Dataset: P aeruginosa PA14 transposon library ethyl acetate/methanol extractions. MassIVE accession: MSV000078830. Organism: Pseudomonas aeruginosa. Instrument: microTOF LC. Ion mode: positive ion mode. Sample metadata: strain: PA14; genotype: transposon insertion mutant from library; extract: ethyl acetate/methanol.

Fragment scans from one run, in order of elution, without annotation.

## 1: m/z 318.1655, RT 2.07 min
(70.067,0.123) / (84.082,0.350) / (120.081,0.190) / (125.069,0.153) / (130.081,0.238) / (147.110,0.192) / (153.097,0.178) / (181.097,0.247) / (227.118,0.359) / (244.163,0.268) / (254.127,0.163) / (255.115,0.157) / (300.170,1.000) / (301.168,0.187)

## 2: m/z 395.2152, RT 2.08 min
(70.065,0.110) / (86.096,0.092) / (110.072,0.661) / (111.073,0.080) / (155.092,0.346) / (156.096,0.103) / (181.099,0.176) / (217.116,0.466) / (235.115,0.183) / (249.096,0.213) / (250.108,0.124) / (266.127,1.000) / (345.162,0.120) / (363.179,0.127)

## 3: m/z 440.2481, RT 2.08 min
(70.065,0.153) / (167.082,0.411) / (183.147,0.291) / (184.111,0.356) / (196.060,0.267) / (211.144,0.295) / (212.102,1.000) / (213.095,0.253) / (229.155,0.673) / (230.116,0.265) / (310.144,0.195) / (326.199,0.220) / (327.169,0.668) / (328.168,0.350)

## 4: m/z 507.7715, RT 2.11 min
(101.069,0.111) / (110.073,0.225) / (155.095,0.116) / (191.080,0.186) / (217.118,1.000) / (246.122,0.114) / (266.123,0.232) / (314.172,0.409) / (345.172,0.224) / (346.152,0.177) / (363.179,0.243) / (446.222,0.114) / (473.222,0.156) / (474.210,0.237)

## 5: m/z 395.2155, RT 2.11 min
(70.066,0.206) / (86.098,0.175) / (110.073,1.000) / (123.056,0.122) / (155.090,0.354) / (203.099,0.097) / (217.113,0.337) / (221.095,0.156) / (245.117,0.133) / (249.100,0.206) / (266.124,0.661) / (328.148,0.156) / (330.193,0.109) / (363.180,0.242)

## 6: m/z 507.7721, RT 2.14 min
(110.071,0.165) / (155.093,0.166) / (191.081,0.195) / (217.118,1.000) / (235.119,0.142) / (237.116,0.148) / (266.126,0.302) / (300.147,0.126) / (314.173,0.505) / (345.167,0.169) / (346.155,0.163) / (363.175,0.451) / (473.224,0.140) / (474.212,0.333)

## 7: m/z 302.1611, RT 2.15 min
(70.066,0.413) / (84.044,0.312) / (91.057,0.198) / (119.048,0.337) / (136.075,0.580) / (147.073,0.490) / (164.068,0.181) / (169.131,0.896) / (197.127,0.757) / (198.146,0.167) / (215.120,0.191) / (227.100,0.337) / (233.127,1.000) / (244.128,0.476)

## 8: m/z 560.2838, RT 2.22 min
(155.087,0.109) / (169.099,0.128) / (199.110,0.148) / (203.100,0.157) / (212.109,0.107) / (217.118,0.935) / (218.123,0.223) / (229.155,0.145) / (231.099,0.286) / (245.112,1.000) / (246.118,0.104) / (247.120,0.203) / (368.065,0.126) / (393.181,0.102)

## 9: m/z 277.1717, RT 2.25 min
(70.067,0.599) / (84.049,0.249) / (86.098,0.564) / (130.050,0.543) / (147.078,0.486) / (167.156,0.176) / (169.131,0.620) / (183.148,1.000) / (194.122,0.202) / (197.127,0.319) / (211.144,0.785) / (212.156,0.124) / (227.104,0.271) / (244.129,0.273)

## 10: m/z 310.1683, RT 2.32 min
(70.069,0.174) / (84.079,0.091) / (104.049,0.146) / (120.081,0.109) / (130.088,0.200) / (147.114,0.226) / (197.064,0.087) / (211.140,0.075) / (217.134,0.396) / (219.133,0.103) / (226.154,0.125) / (244.163,1.000) / (245.137,0.097) / (300.170,0.115)

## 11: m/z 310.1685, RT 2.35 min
(70.068,0.269) / (84.081,0.200) / (103.051,0.067) / (104.054,0.104) / (120.082,0.293) / (129.102,0.180) / (130.083,0.144) / (147.113,0.451) / (217.132,0.651) / (218.142,0.070) / (226.156,0.213) / (244.166,1.000) / (245.161,0.167) / (300.171,0.167)

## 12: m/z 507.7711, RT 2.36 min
(70.066,0.224) / (110.072,0.339) / (181.100,0.326) / (195.109,0.237) / (213.129,0.224) / (217.117,1.000) / (235.124,0.303) / (244.160,0.205) / (266.121,0.245) / (314.172,0.908) / (315.172,0.258) / (363.177,0.571) / (474.203,0.550) / (491.227,0.221)

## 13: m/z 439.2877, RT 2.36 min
(70.061,0.088) / (86.099,0.165) / (116.066,0.136) / (183.150,0.876) / (184.150,0.123) / (196.057,0.090) / (208.108,0.096) / (211.141,0.571) / (213.125,0.370) / (217.082,0.096) / (229.153,0.855) / (230.157,0.134) / (324.222,0.103) / (326.209,1.000)

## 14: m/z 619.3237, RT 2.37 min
(120.081,0.088) / (201.109,0.153) / (217.118,0.076) / (226.154,0.157) / (230.110,0.071) / (244.165,1.000) / (245.160,0.175) / (358.163,0.075) / (376.167,0.261) / (381.178,0.091) / (391.239,0.157) / (473.216,0.072) / (488.284,0.127) / (619.330,0.367)

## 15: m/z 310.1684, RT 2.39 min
(70.065,0.291) / (84.082,0.346) / (104.053,0.175) / (120.080,0.418) / (121.090,0.075) / (129.103,0.132) / (130.087,0.204) / (147.114,0.424) / (217.132,0.472) / (218.137,0.069) / (226.157,0.159) / (244.166,1.000) / (300.170,0.106) / (301.179,0.065)

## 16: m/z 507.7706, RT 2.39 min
(110.071,0.226) / (181.099,0.577) / (191.075,0.411) / (213.122,0.407) / (216.128,0.200) / (217.119,1.000) / (237.120,0.287) / (245.112,0.204) / (263.139,0.260) / (314.169,0.457) / (328.165,0.370) / (346.153,0.204) / (363.181,0.340) / (392.167,0.287)

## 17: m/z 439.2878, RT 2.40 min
(86.101,0.119) / (98.063,0.160) / (116.076,0.128) / (143.119,0.077) / (183.149,0.842) / (184.151,0.128) / (211.140,0.820) / (212.152,0.116) / (213.132,0.174) / (229.156,1.000) / (230.160,0.201) / (326.207,0.646) / (327.213,0.096) / (346.157,0.077)

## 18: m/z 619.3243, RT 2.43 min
(120.079,0.147) / (181.098,0.093) / (201.105,0.148) / (217.129,0.243) / (227.105,0.241) / (229.100,0.251) / (244.166,1.000) / (245.155,0.128) / (358.154,0.099) / (376.174,0.402) / (391.231,0.144) / (392.237,0.074) / (488.291,0.134) / (619.330,0.167)

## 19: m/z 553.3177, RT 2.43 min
(183.149,0.144) / (184.111,0.112) / (211.140,0.172) / (212.102,0.601) / (229.156,1.000) / (230.115,0.302) / (244.132,0.228) / (245.114,0.133) / (309.147,0.258) / (325.190,0.234) / (326.178,0.187) / (343.204,0.093) / (423.213,0.104) / (440.250,0.196)

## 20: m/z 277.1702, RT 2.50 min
(70.066,0.352) / (86.097,0.571) / (110.025,0.142) / (125.067,0.219) / (150.055,0.138) / (167.082,1.000) / (183.144,0.440) / (184.108,0.445) / (195.076,0.472) / (211.141,0.210) / (212.101,0.352) / (220.146,0.217) / (229.156,0.291) / (239.140,0.226)

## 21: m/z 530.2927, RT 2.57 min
(86.092,0.075) / (120.082,0.079) / (127.086,0.240) / (155.083,0.233) / (213.161,0.100) / (217.132,0.135) / (229.154,1.000) / (230.151,0.089) / (244.160,0.080) / (245.126,0.091) / (286.177,0.201) / (302.155,0.149) / (363.141,0.077) / (383.228,0.224)

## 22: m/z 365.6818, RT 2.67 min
(72.083,0.083) / (84.076,0.073) / (109.071,0.069) / (120.083,0.081) / (122.064,0.080) / (130.091,0.102) / (147.115,0.266) / (167.082,1.000) / (217.134,0.419) / (218.132,0.092) / (226.155,0.209) / (244.166,0.569) / (245.164,0.180) / (340.181,0.095)

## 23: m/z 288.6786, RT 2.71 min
(93.046,0.068) / (105.074,0.060) / (110.071,1.000) / (111.077,0.128) / (116.068,0.285) / (120.065,0.060) / (121.045,0.056) / (166.061,0.066) / (178.135,0.491) / (206.125,0.092) / (221.158,0.056) / (223.156,0.585) / (224.149,0.134) / (251.144,0.359)

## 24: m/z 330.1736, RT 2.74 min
(70.066,0.343) / (72.083,0.234) / (102.052,0.201) / (120.081,0.618) / (141.103,0.513) / (152.089,0.245) / (169.098,1.000) / (170.094,0.201) / (183.114,0.312) / (199.108,0.262) / (217.131,0.677) / (227.107,0.237) / (270.162,0.629) / (298.155,0.827)

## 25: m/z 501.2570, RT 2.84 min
(120.080,0.102) / (136.074,0.130) / (155.080,0.227) / (183.148,0.206) / (213.089,0.225) / (217.130,0.099) / (230.113,1.000) / (231.115,0.136) / (233.126,0.260) / (252.134,0.269) / (261.121,0.118) / (337.225,0.211) / (390.187,0.135) / (476.257,0.093)

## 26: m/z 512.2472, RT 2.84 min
(70.067,0.240) / (136.074,0.648) / (155.083,0.197) / (217.130,1.000) / (229.095,0.185) / (233.129,0.472) / (245.123,0.215) / (252.132,0.227) / (262.137,0.245) / (337.237,0.240) / (360.193,0.240) / (394.186,0.262) / (430.239,0.197) / (502.262,0.537)

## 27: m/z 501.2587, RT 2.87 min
(70.068,0.200) / (136.076,0.159) / (155.082,0.263) / (183.149,0.207) / (213.087,0.293) / (217.130,0.288) / (229.098,0.266) / (230.112,1.000) / (233.125,0.208) / (240.166,0.141) / (245.128,0.164) / (261.125,0.144) / (329.185,0.162) / (337.222,0.453)

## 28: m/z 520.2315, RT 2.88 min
(119.048,0.116) / (272.131,0.312) / (290.724,0.121) / (310.148,0.179) / (382.186,0.216) / (391.685,0.256) / (394.196,0.360) / (394.686,0.284) / (422.701,0.140) / (462.718,0.135) / (463.712,0.130) / (475.729,1.000) / (476.228,0.270) / (511.716,0.167)

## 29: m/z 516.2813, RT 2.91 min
(89.057,0.044) / (137.076,0.043) / (144.070,0.053) / (211.140,0.055) / (213.089,0.049) / (220.134,0.039) / (269.091,0.038) / (345.670,0.039) / (417.158,0.038) / (448.218,0.040) / (485.282,0.040) / (513.269,0.040) / (514.262,0.039) / (516.287,1.000)

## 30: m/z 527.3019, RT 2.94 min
(127.086,0.161) / (155.081,0.227) / (179.182,0.079) / (217.140,0.088) / (229.156,1.000) / (249.067,0.086) / (284.145,0.127) / (296.074,0.109) / (320.135,0.082) / (322.100,0.082) / (353.823,0.086) / (402.653,0.086) / (457.182,0.120) / (458.164,0.082)

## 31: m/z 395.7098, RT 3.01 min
(70.068,0.403) / (119.048,0.150) / (120.080,0.619) / (136.075,0.900) / (155.082,0.244) / (157.094,0.213) / (217.132,1.000) / (218.139,0.197) / (227.121,0.225) / (229.150,0.378) / (233.129,0.403) / (245.130,0.497) / (261.126,0.469) / (266.120,0.234)

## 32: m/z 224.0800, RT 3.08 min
(140.055,0.048) / (147.065,0.065) / (152.046,0.151) / (153.046,0.071) / (155.031,0.063) / (170.059,0.103) / (174.967,0.059) / (179.059,1.000) / (180.063,0.054) / (196.081,0.059) / (197.068,0.067) / (207.052,0.428) / (208.049,0.090) / (221.110,0.065)

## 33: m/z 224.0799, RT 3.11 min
(120.036,0.061) / (128.048,0.052) / (129.048,0.057) / (150.033,0.052) / (152.046,0.115) / (156.112,0.076) / (171.052,0.056) / (179.059,1.000) / (180.063,0.189) / (181.077,0.104) / (196.072,0.067) / (197.073,0.054) / (207.054,0.343) / (208.058,0.106)

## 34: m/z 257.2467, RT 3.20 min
(146.062,0.183) / (147.067,0.189) / (158.061,0.194) / (159.064,0.500) / (162.055,0.256) / (166.070,0.189) / (171.085,0.211) / (175.061,1.000) / (188.066,0.200) / (190.067,0.144) / (198.085,0.161) / (242.150,0.167) / (252.945,0.278) / (255.079,0.189)

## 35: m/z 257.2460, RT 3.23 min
(158.053,0.358) / (159.069,1.000) / (172.074,0.395) / (175.062,0.927) / (176.073,0.303) / (184.070,0.293) / (198.082,0.679) / (198.920,0.303) / (202.079,0.275) / (222.933,0.303) / (228.140,0.266) / (236.937,0.339) / (242.158,0.431) / (245.060,0.275)

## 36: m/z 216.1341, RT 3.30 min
(106.958,0.061) / (120.044,0.081) / (130.064,0.053) / (145.054,0.103) / (159.066,0.836) / (160.066,0.103) / (172.078,0.119) / (173.075,0.100) / (175.059,0.061) / (176.073,0.083) / (184.208,0.053) / (216.136,1.000)

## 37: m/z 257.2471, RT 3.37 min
(147.065,0.268) / (159.067,0.638) / (160.071,0.132) / (162.055,0.170) / (166.061,0.132) / (168.030,0.125) / (172.078,0.219) / (174.054,0.189) / (175.061,1.000) / (186.093,0.234) / (188.071,0.219) / (198.090,0.128) / (198.916,0.125) / (241.046,0.162)

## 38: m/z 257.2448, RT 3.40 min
(116.052,0.162) / (142.997,0.125) / (146.064,0.512) / (154.041,0.125) / (158.062,0.360) / (159.068,0.384) / (162.056,0.182) / (172.079,0.148) / (175.062,1.000) / (184.075,0.239) / (186.085,0.202) / (188.069,0.256) / (198.086,0.290) / (200.078,0.128)

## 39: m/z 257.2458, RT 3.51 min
(147.067,0.166) / (158.054,0.218) / (159.067,0.721) / (162.055,0.141) / (173.092,0.150) / (175.061,1.000) / (183.068,0.273) / (184.073,0.203) / (186.084,0.362) / (188.073,0.129) / (198.089,0.399) / (200.118,0.101) / (225.893,0.123) / (252.956,0.107)

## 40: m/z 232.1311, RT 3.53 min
(134.063,0.041) / (146.060,0.165) / (147.067,0.179) / (158.054,0.046) / (172.079,0.082) / (175.063,0.621) / (176.063,0.065) / (182.930,0.039) / (188.068,0.144) / (189.068,0.041) / (190.094,0.051) / (201.093,0.039) / (214.117,0.035) / (232.134,1.000)

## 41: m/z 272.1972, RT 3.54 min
(99.042,0.153) / (159.069,1.000) / (172.079,0.405) / (175.068,0.275) / (177.073,0.140) / (183.060,0.207) / (184.074,0.464) / (186.088,0.405) / (187.965,0.180) / (188.072,0.266) / (229.974,0.158) / (240.087,0.180) / (242.166,0.140) / (270.188,0.477)

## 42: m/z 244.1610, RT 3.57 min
(116.049,0.170) / (146.059,0.205) / (159.069,1.000) / (160.071,0.205) / (169.090,0.228) / (172.070,0.328) / (173.086,0.187) / (181.184,0.158) / (184.078,0.538) / (185.085,0.263) / (186.100,0.328) / (187.065,0.181) / (188.066,0.263) / (242.151,0.444)

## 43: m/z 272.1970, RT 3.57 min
(130.064,0.109) / (142.943,0.092) / (146.070,0.089) / (158.075,0.106) / (159.068,0.402) / (172.082,0.204) / (174.065,0.098) / (176.056,0.092) / (183.068,0.083) / (184.077,0.267) / (185.089,0.109) / (189.076,0.083) / (270.186,0.310) / (272.198,1.000)

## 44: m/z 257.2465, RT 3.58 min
(146.058,0.097) / (147.062,0.118) / (158.055,0.236) / (159.067,0.654) / (162.054,0.390) / (172.075,0.169) / (175.061,1.000) / (176.062,0.083) / (183.065,0.146) / (184.078,0.146) / (186.088,0.296) / (188.074,0.379) / (198.088,0.118) / (231.940,0.099)

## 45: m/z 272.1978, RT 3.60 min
(145.054,0.084) / (146.108,0.070) / (147.065,0.098) / (159.068,0.375) / (172.075,0.282) / (175.065,0.191) / (178.053,0.119) / (183.119,0.070) / (184.074,0.254) / (185.081,0.182) / (198.094,0.068) / (247.972,0.075) / (270.188,0.203) / (272.199,1.000)

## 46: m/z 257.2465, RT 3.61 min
(146.059,0.510) / (158.062,0.423) / (159.068,1.000) / (162.054,0.497) / (172.075,0.494) / (173.075,0.151) / (175.061,0.817) / (176.073,0.269) / (184.070,0.369) / (185.086,0.173) / (186.082,0.356) / (188.070,0.442) / (189.073,0.163) / (198.093,0.221)

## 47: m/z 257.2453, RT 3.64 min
(146.061,0.193) / (147.069,0.223) / (158.065,0.143) / (159.068,0.616) / (160.079,0.137) / (162.053,0.219) / (172.079,0.497) / (173.083,0.100) / (175.060,1.000) / (184.078,0.312) / (185.083,0.187) / (188.075,0.150) / (198.090,0.221) / (212.104,0.113)

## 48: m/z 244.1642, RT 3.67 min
(117.053,0.097) / (145.047,0.085) / (146.060,0.257) / (147.065,0.109) / (159.068,1.000) / (160.071,0.100) / (172.076,0.861) / (173.084,0.142) / (174.053,0.314) / (175.065,0.133) / (184.074,0.227) / (185.083,0.094) / (186.088,0.190) / (242.152,0.199)

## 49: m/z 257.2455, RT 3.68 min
(146.058,0.278) / (147.066,0.123) / (158.066,0.111) / (159.067,1.000) / (162.054,0.498) / (172.077,0.395) / (175.063,0.465) / (183.063,0.137) / (184.072,0.198) / (186.086,0.518) / (188.070,0.163) / (189.077,0.086) / (198.090,0.363) / (226.123,0.109)

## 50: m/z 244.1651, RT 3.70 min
(145.054,0.052) / (147.065,0.049) / (159.068,0.919) / (160.070,0.137) / (162.053,0.058) / (172.073,0.268) / (173.081,0.111) / (175.062,0.095) / (184.075,0.108) / (185.078,0.068) / (189.067,0.056) / (217.241,0.053) / (242.149,0.081) / (244.168,1.000)

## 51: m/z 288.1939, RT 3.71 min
(159.068,0.337) / (172.073,0.277) / (173.081,0.114) / (175.060,0.159) / (176.066,0.170) / (183.068,0.131) / (184.074,0.365) / (186.047,0.159) / (198.090,0.157) / (199.093,0.144) / (212.104,0.148) / (270.182,0.418) / (286.183,0.511) / (288.196,1.000)

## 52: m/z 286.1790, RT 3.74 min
(159.069,0.269) / (162.053,0.176) / (172.075,0.229) / (175.065,0.394) / (183.068,0.137) / (184.074,0.364) / (185.074,0.081) / (186.060,0.326) / (188.070,0.178) / (198.093,0.252) / (201.081,0.095) / (202.085,0.162) / (270.187,0.394) / (286.178,1.000)

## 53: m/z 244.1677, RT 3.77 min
(85.066,0.024) / (120.044,0.020) / (146.062,0.058) / (159.067,0.460) / (160.073,0.042) / (168.080,0.022) / (172.075,0.156) / (173.076,0.059) / (174.090,0.024) / (184.074,0.092) / (185.080,0.047) / (227.082,0.022) / (242.153,0.070) / (244.169,1.000)

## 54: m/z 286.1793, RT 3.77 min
(146.062,0.277) / (158.061,0.183) / (159.066,0.266) / (172.074,0.400) / (175.058,0.376) / (184.075,0.344) / (185.079,0.112) / (186.059,0.351) / (198.089,0.557) / (200.064,0.132) / (201.075,0.150) / (202.088,0.152) / (270.186,0.405) / (286.177,1.000)

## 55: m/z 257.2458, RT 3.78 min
(146.059,0.340) / (147.064,0.178) / (158.056,0.132) / (159.067,1.000) / (162.054,0.358) / (172.074,0.375) / (175.061,0.646) / (176.067,0.107) / (183.071,0.086) / (184.074,0.087) / (186.088,0.436) / (188.070,0.076) / (198.091,0.186) / (200.104,0.083)

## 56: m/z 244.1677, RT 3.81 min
(147.067,0.038) / (158.053,0.041) / (159.067,0.436) / (160.070,0.076) / (168.080,0.037) / (172.074,0.169) / (173.089,0.049) / (175.065,0.046) / (184.074,0.075) / (185.089,0.061) / (188.052,0.022) / (226.094,0.037) / (242.155,0.130) / (244.171,1.000)

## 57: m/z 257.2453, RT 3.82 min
(146.058,0.109) / (147.070,0.141) / (158.060,0.108) / (159.069,1.000) / (162.056,0.458) / (172.072,0.440) / (173.083,0.102) / (175.062,0.738) / (176.068,0.136) / (186.087,0.514) / (188.070,0.138) / (198.089,0.187) / (212.105,0.115) / (214.121,0.129)

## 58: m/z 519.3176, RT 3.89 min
(144.051,0.025) / (147.971,0.034) / (159.065,0.022) / (162.061,0.048) / (186.095,0.030) / (258.147,0.303) / (259.154,0.142) / (260.165,1.000) / (261.168,0.221) / (293.164,0.027) / (348.973,0.034) / (395.485,0.026) / (414.195,0.033) / (491.057,0.026)

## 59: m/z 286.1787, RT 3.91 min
(146.054,0.117) / (158.062,0.288) / (159.067,0.564) / (162.053,0.280) / (172.073,0.126) / (175.060,0.279) / (176.062,0.111) / (183.065,0.192) / (184.073,0.423) / (186.073,0.090) / (188.072,0.164) / (198.091,0.279) / (199.096,0.122) / (286.181,1.000)

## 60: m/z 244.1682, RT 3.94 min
(145.054,0.016) / (158.057,0.026) / (159.068,0.543) / (160.070,0.080) / (168.079,0.035) / (170.058,0.017) / (172.074,0.249) / (173.078,0.052) / (184.077,0.210) / (185.082,0.099) / (186.085,0.073) / (199.094,0.020) / (242.152,0.169) / (244.169,1.000)

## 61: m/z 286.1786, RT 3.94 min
(146.057,0.143) / (158.062,0.193) / (159.067,0.658) / (162.054,0.124) / (175.063,0.168) / (176.070,0.104) / (183.064,0.145) / (184.073,0.300) / (185.080,0.120) / (188.067,0.108) / (198.090,0.345) / (199.094,0.220) / (200.067,0.149) / (286.180,1.000)

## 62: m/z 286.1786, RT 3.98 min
(144.043,0.117) / (146.062,0.146) / (158.056,0.199) / (159.068,0.579) / (160.077,0.132) / (162.054,0.368) / (172.075,0.294) / (175.062,0.485) / (184.075,0.392) / (185.081,0.149) / (186.058,0.379) / (198.091,0.525) / (240.137,0.196) / (286.181,1.000)

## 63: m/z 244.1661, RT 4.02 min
(120.045,0.077) / (159.069,0.451) / (160.069,0.064) / (172.077,0.177) / (173.025,0.056) / (173.089,0.095) / (174.061,0.054) / (175.068,0.131) / (176.065,0.069) / (186.055,0.277) / (189.076,0.067) / (198.095,0.062) / (202.089,0.220) / (244.168,1.000)

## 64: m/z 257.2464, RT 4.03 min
(130.068,0.032) / (144.045,0.028) / (147.067,0.059) / (158.059,0.114) / (159.068,1.000) / (162.055,0.250) / (172.075,0.250) / (175.063,0.301) / (176.070,0.032) / (186.090,0.368) / (188.070,0.045) / (200.105,0.035) / (214.123,0.038) / (242.156,0.045)

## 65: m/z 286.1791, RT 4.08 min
(146.060,0.206) / (158.058,0.277) / (159.067,0.767) / (162.052,0.201) / (172.075,0.268) / (174.055,0.166) / (175.063,0.339) / (176.069,0.122) / (183.066,0.147) / (184.076,0.281) / (185.081,0.157) / (198.091,0.641) / (212.104,0.156) / (286.180,1.000)

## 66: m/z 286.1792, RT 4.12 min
(158.058,0.096) / (159.068,0.387) / (162.054,0.273) / (172.074,0.169) / (175.061,0.311) / (176.068,0.080) / (183.068,0.131) / (184.074,0.277) / (185.079,0.076) / (186.082,0.152) / (188.068,0.080) / (198.089,0.323) / (199.096,0.097) / (286.181,1.000)

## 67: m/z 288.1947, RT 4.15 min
(158.060,0.079) / (159.067,0.410) / (160.074,0.055) / (162.055,0.107) / (172.074,0.087) / (175.061,0.129) / (176.067,0.071) / (183.066,0.057) / (184.074,0.156) / (186.086,0.141) / (188.069,0.093) / (198.089,0.143) / (286.181,0.399) / (288.195,1.000)

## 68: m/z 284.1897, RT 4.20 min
(130.064,0.171) / (159.069,0.480) / (162.055,0.311) / (172.076,0.314) / (173.083,0.165) / (174.051,0.332) / (175.060,0.249) / (183.066,0.285) / (184.076,0.979) / (185.082,0.283) / (186.060,0.292) / (198.091,1.000) / (199.098,0.191) / (226.124,0.226)

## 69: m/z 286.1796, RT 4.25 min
(146.058,0.090) / (147.064,0.067) / (158.060,0.098) / (159.067,0.561) / (162.055,0.233) / (172.075,0.202) / (175.061,0.243) / (183.065,0.096) / (184.075,0.344) / (185.080,0.097) / (186.082,0.169) / (188.068,0.121) / (198.090,0.376) / (286.181,1.000)

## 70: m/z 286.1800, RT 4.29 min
(158.059,0.156) / (159.067,0.734) / (160.073,0.082) / (162.055,0.184) / (172.075,0.194) / (175.061,0.317) / (183.068,0.125) / (184.074,0.469) / (185.082,0.140) / (188.072,0.108) / (198.091,0.406) / (212.106,0.076) / (226.122,0.079) / (286.180,1.000)

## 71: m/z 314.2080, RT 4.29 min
(130.064,0.080) / (158.061,0.128) / (159.066,0.382) / (160.079,0.144) / (172.070,0.195) / (175.062,0.102) / (184.067,0.182) / (189.076,0.155) / (196.072,0.096) / (201.093,0.094) / (255.150,0.088) / (291.899,0.096) / (298.210,0.144) / (314.211,1.000)

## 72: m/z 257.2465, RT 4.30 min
(104.045,0.039) / (146.058,0.127) / (147.066,0.136) / (174.058,0.069) / (175.062,1.000) / (176.067,0.032) / (184.078,0.059) / (186.056,0.716) / (187.062,0.033) / (188.071,0.186) / (189.078,0.042) / (200.069,0.101) / (201.079,0.066) / (202.085,0.075)

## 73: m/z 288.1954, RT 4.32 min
(146.060,0.048) / (158.061,0.085) / (159.067,0.264) / (160.070,0.056) / (162.055,0.111) / (172.076,0.119) / (175.062,0.137) / (183.066,0.049) / (184.076,0.109) / (186.084,0.082) / (188.071,0.043) / (198.090,0.152) / (286.180,0.309) / (288.197,1.000)

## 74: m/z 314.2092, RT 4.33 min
(158.062,0.224) / (159.069,0.324) / (160.075,0.142) / (169.081,0.118) / (172.079,0.203) / (174.083,0.161) / (175.058,0.327) / (176.065,0.273) / (184.069,0.236) / (188.072,0.139) / (198.089,0.133) / (296.203,0.182) / (312.202,0.155) / (314.213,1.000)

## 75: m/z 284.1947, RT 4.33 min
(158.060,0.353) / (159.066,0.827) / (160.073,0.234) / (162.056,0.225) / (172.074,0.295) / (175.061,0.371) / (183.063,0.263) / (184.074,1.000) / (185.084,0.183) / (186.056,0.536) / (198.090,0.955) / (202.087,0.177) / (212.105,0.224) / (226.122,0.189)

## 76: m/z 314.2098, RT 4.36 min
(146.061,0.418) / (147.065,0.209) / (158.062,0.374) / (159.069,0.272) / (162.054,0.301) / (172.073,0.253) / (173.080,0.222) / (175.061,0.335) / (184.074,0.244) / (185.085,0.168) / (188.072,0.149) / (198.090,0.165) / (200.104,0.152) / (314.214,1.000)

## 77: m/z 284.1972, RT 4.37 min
(158.060,0.503) / (159.068,0.739) / (162.055,0.263) / (172.073,0.295) / (175.063,0.261) / (183.068,0.250) / (184.074,0.958) / (185.081,0.265) / (186.054,0.398) / (188.073,0.203) / (198.091,1.000) / (212.108,0.215) / (240.135,0.218) / (284.199,0.342)

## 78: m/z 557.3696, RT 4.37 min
(184.078,0.119) / (268.171,0.068) / (270.184,0.765) / (271.192,0.207) / (272.198,1.000) / (273.199,0.154) / (286.179,0.772) / (287.179,0.170) / (288.193,0.629) / (289.195,0.072) / (326.853,0.060) / (331.177,0.068) / (377.230,0.084) / (474.307,0.079)

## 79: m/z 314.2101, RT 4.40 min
(159.065,1.000) / (162.054,0.239) / (172.077,0.259) / (174.048,0.160) / (175.064,0.169) / (184.074,0.343) / (188.070,0.301) / (196.076,0.160) / (198.087,0.149) / (230.118,0.225) / (296.200,0.160) / (298.212,0.199) / (312.274,0.194) / (314.213,0.848)

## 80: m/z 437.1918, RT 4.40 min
(175.042,0.065) / (219.954,0.040) / (222.039,0.042) / (231.096,0.042) / (236.054,0.046) / (260.153,0.038) / (303.120,0.122) / (320.078,0.032) / (326.174,0.031) / (371.127,0.031) / (373.156,0.049) / (393.180,0.045) / (401.157,0.042) / (437.193,1.000)

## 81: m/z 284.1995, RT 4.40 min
(158.060,0.310) / (159.067,1.000) / (160.073,0.241) / (162.054,0.392) / (172.076,0.427) / (175.059,0.459) / (183.069,0.260) / (184.075,0.988) / (185.080,0.350) / (186.054,0.465) / (188.071,0.247) / (198.090,0.963) / (199.094,0.242) / (284.200,0.360)

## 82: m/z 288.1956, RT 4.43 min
(158.060,0.096) / (159.068,0.380) / (160.071,0.065) / (162.055,0.126) / (172.075,0.108) / (175.062,0.130) / (183.068,0.087) / (184.075,0.243) / (185.081,0.071) / (186.085,0.136) / (198.091,0.224) / (240.138,0.057) / (286.181,0.437) / (288.197,1.000)

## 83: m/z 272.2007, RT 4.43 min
(158.060,0.018) / (159.068,0.336) / (160.073,0.047) / (168.081,0.048) / (172.075,0.188) / (173.082,0.034) / (175.062,0.025) / (184.075,0.265) / (185.081,0.128) / (186.089,0.063) / (198.090,0.031) / (199.095,0.016) / (270.186,0.483) / (272.202,1.000)

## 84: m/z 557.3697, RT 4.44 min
(159.068,0.025) / (172.073,0.038) / (186.090,0.051) / (198.086,0.052) / (199.096,0.046) / (270.184,1.000) / (271.189,0.208) / (272.199,0.718) / (273.203,0.117) / (284.187,0.025) / (286.181,0.754) / (287.179,0.234) / (288.193,0.470) / (289.201,0.041)

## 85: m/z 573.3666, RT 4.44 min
(120.044,0.015) / (172.070,0.020) / (173.077,0.015) / (174.061,0.018) / (184.076,0.017) / (198.091,0.028) / (268.182,0.016) / (284.208,0.015) / (286.180,1.000) / (287.185,0.155) / (288.194,0.301) / (289.197,0.052) / (299.230,0.019) / (495.686,0.016)

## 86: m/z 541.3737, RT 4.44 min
(156.106,0.026) / (185.093,0.031) / (200.100,0.024) / (267.114,0.032) / (270.185,1.000) / (271.188,0.298) / (272.201,0.449) / (273.210,0.069) / (274.201,0.038) / (284.222,0.032) / (286.176,0.055) / (425.229,0.033) / (481.093,0.026) / (523.278,0.025)

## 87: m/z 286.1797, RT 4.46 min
(158.059,0.127) / (159.068,0.447) / (162.055,0.172) / (172.075,0.169) / (174.055,0.071) / (175.062,0.166) / (183.067,0.111) / (184.075,0.390) / (185.081,0.151) / (188.068,0.089) / (198.091,0.498) / (199.094,0.107) / (212.105,0.108) / (286.181,1.000)

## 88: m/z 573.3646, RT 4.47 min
(162.058,0.027) / (174.057,0.021) / (184.078,0.020) / (185.083,0.022) / (198.091,0.024) / (264.147,0.024) / (270.179,0.028) / (272.192,0.047) / (286.179,1.000) / (287.185,0.240) / (288.196,0.638) / (289.200,0.078) / (298.212,0.030) / (314.203,0.024)

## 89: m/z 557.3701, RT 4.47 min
(159.069,0.037) / (185.091,0.036) / (222.096,0.036) / (270.184,1.000) / (271.186,0.121) / (272.200,0.549) / (273.201,0.100) / (284.195,0.062) / (286.183,0.535) / (287.185,0.064) / (288.194,0.327) / (289.203,0.061) / (464.736,0.042) / (555.321,0.067)

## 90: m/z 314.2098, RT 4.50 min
(146.062,0.159) / (158.053,0.112) / (159.068,0.407) / (160.075,0.134) / (162.051,0.177) / (172.078,0.251) / (174.047,0.130) / (175.060,0.240) / (176.066,0.131) / (184.074,0.182) / (189.072,0.188) / (199.097,0.160) / (296.198,0.178) / (314.212,1.000)

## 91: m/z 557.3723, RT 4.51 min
(159.065,0.050) / (185.083,0.069) / (186.090,0.052) / (270.185,1.000) / (271.191,0.259) / (272.197,0.635) / (273.204,0.155) / (274.209,0.045) / (284.198,0.165) / (285.211,0.072) / (286.176,0.153) / (287.177,0.045) / (288.193,0.662) / (289.193,0.101)
